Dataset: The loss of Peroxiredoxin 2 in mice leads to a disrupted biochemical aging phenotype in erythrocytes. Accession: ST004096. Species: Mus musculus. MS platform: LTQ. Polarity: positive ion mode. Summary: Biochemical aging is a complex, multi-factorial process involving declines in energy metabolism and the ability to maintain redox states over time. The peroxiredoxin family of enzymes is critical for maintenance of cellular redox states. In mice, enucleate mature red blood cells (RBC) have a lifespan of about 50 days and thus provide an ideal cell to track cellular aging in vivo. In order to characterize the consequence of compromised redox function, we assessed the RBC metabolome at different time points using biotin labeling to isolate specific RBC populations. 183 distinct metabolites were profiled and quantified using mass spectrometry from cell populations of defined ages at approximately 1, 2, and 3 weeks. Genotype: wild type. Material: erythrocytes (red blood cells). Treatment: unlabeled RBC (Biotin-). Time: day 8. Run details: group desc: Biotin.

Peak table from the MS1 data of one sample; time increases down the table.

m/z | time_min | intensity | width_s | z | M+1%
518.8 | 4.52 | 1.4e4 | 4 | - | -
405.5 | 4.52 | 8.1e3 | 6 | - | -
670.9 | 4.52 | 7.8e3 | 2 | - | -
399.2 | 4.53 | 4.4e4 | 2 | 1 | 24
684.5 | 4.53 | 2.5e4 | 2 | - | -
517.7 | 4.53 | 1.8e4 | 2 | - | -
519.3 | 4.53 | 1.4e4 | 2 | - | -
385.3 | 4.53 | 1.4e4 | 16 | - | -
377.2 | 4.53 | 1.1e4 | 4 | - | -
362.2 | 4.53 | 9.2e3 | 2 | - | -
352.2 | 4.53 | 8.3e3 | 4 | - | -
214.1 | 4.54 | 4.0e4 | 3 | - | -
270.1 | 4.54 | 3.4e4 | 3 | - | -
529.0 | 4.54 | 2.1e4 | 3 | 1 | 46
115.2 | 4.54 | 1.9e4 | 30 | - | -
461.1 | 4.54 | 9.8e3 | 3 | - | -
436.0 | 4.54 | 8.3e3 | 9 | - | -
394.3 | 4.54 | 5.8e4 | 3 | - | -
236.0 | 4.54 | 3.9e4 | 3 | - | -
699.0 | 4.54 | 1.4e4 | 3 | - | -
528.6 | 4.54 | 1.3e4 | 4 | - | -
321.2 | 4.54 | 1.2e4 | 17 | - | -
336.2 | 4.55 | 1.2e4 | 14 | - | -
520.6 | 4.55 | 8.8e3 | 4 | - | -
522.7 | 4.55 | 8.4e3 | 5 | - | -
539.9 | 4.56 | 3.4e4 | 2 | 1 | 38
384.2 | 4.56 | 2.0e4 | 5 | - | -
293.2 | 4.56 | 1.5e4 | 12 | - | -
376.1 | 4.56 | 1.3e4 | 3 | - | -
537.9 | 4.56 | 7.9e3 | 4 | - | -
551.1 | 4.57 | 2.4e4 | 2 | 1 | 53
407.4 | 4.57 | 1.6e4 | 14 | - | -
320.9 | 4.57 | 1.0e4 | 2 | - | -
406.7 | 4.57 | 9.0e3 | 3 | - | -
210.1 | 4.57 | 6.5e4 | 2 | - | -
269.0 | 4.57 | 4.6e4 | 2 | - | -
743.4 | 4.57 | 7.9e3 | 2 | - | -
208.2 | 4.58 | 4.5e4 | 19 | - | -
233.2 | 4.58 | 4.3e4 | 3 | - | -
561.9 | 4.58 | 3.1e4 | 2 | 1 | 38
267.2 | 4.58 | 2.5e4 | 5 | - | -
439.1 | 4.58 | 1.3e4 | 3 | - | -
558.2 | 4.58 | 1.3e4 | 6 | - | -
434.1 | 4.58 | 1.2e4 | 6 | - | -
433.3 | 4.58 | 1.1e4 | 2 | - | -
572.2 | 4.59 | 1.0e4 | 2 | - | -
573.1 | 4.59 | 5.2e4 | 2 | 1 | 39
373.2 | 4.59 | 4.7e4 | 2 | 1 | 27
372.1 | 4.59 | 2.2e4 | 3 | - | -
371.2 | 4.59 | 1.8e4 | 2 | - | -
387.2 | 4.59 | 1.8e4 | 3 | - | -
757.8 | 4.59 | 1.1e4 | 2 | - | -
386.3 | 4.59 | 1.0e4 | 11 | - | -
468.5 | 4.59 | 1.0e4 | 2 | - | -
567.0 | 4.59 | 9.5e3 | 3 | - | -
569.6 | 4.59 | 8.8e3 | 2 | - | -
452.0 | 4.59 | 8.0e3 | 5 | - | -
536.2 | 4.60 | 7.2e4 | 2 | 1 | 29
583.8 | 4.60 | 3.3e4 | 3 | - | -
327.1 | 4.60 | 2.6e4 | 2 | - | -
393.2 | 4.60 | 2.2e4 | 2 | - | -
580.1 | 4.60 | 2.1e4 | 4 | - | -
578.1 | 4.60 | 1.9e4 | 2 | - | -
568.3 | 4.60 | 1.4e4 | 2 | - | -
576.2 | 4.60 | 1.4e4 | 3 | 1 | 42
465.2 | 4.60 | 1.4e4 | 3 | - | -
464.2 | 4.60 | 1.3e4 | 2 | - | -
585.3 | 4.60 | 1.2e4 | 2 | - | -
326.3 | 4.60 | 1.2e4 | 11 | - | -
886.5 | 4.60 | 1.1e4 | 2 | - | -
459.3 | 4.60 | 8.0e3 | 4 | - | -
589.4 | 4.60 | 7.7e3 | 5 | - | -
579.4 | 4.61 | 2.0e4 | 3 | - | -
411.3 | 4.61 | 1.8e4 | 5 | - | -
571.0 | 4.61 | 8.7e3 | 2 | - | -
595.1 | 4.62 | 4.1e4 | 1 | 1 | 21
594.4 | 4.62 | 2.3e4 | 4 | - | -
339.2 | 4.62 | 2.0e4 | 3 | - | -
312.2 | 4.62 | 1.9e4 | 9 | - | -
340.3 | 4.62 | 1.5e4 | 5 | - | -
425.4 | 4.62 | 1.0e4 | 5 | - | -
330.1 | 4.62 | 7.7e4 | 3 | - | -
606.0 | 4.62 | 6.4e4 | 2 | - | -
315.1 | 4.62 | 5.9e4 | 2 | - | -
336.2 | 4.62 | 5.4e4 | 2 | - | -
269.2 | 4.62 | 5.2e4 | 3 | - | -
338.1 | 4.62 | 4.0e4 | 2 | - | -
337.1 | 4.62 | 3.7e4 | 2 | - | -
345.1 | 4.62 | 2.3e4 | 3 | - | -
346.1 | 4.62 | 1.6e4 | 6 | - | -
125.2 | 4.62 | 1.2e4 | 5 | - | -
400.2 | 4.62 | 1.0e4 | 2 | - | -
598.6 | 4.62 | 9.8e3 | 4 | - | -
398.0 | 4.62 | 9.4e3 | 3 | - | -
601.7 | 4.62 | 9.3e3 | 3 | - | -
405.9 | 4.62 | 8.9e3 | 5 | - | -
593.1 | 4.62 | 8.8e3 | 3 | - | -
422.1 | 4.62 | 8.3e3 | 8 | - | -
268.2 | 4.63 | 6.7e4 | 2 | - | -
418.2 | 4.63 | 3.9e4 | 2 | - | -
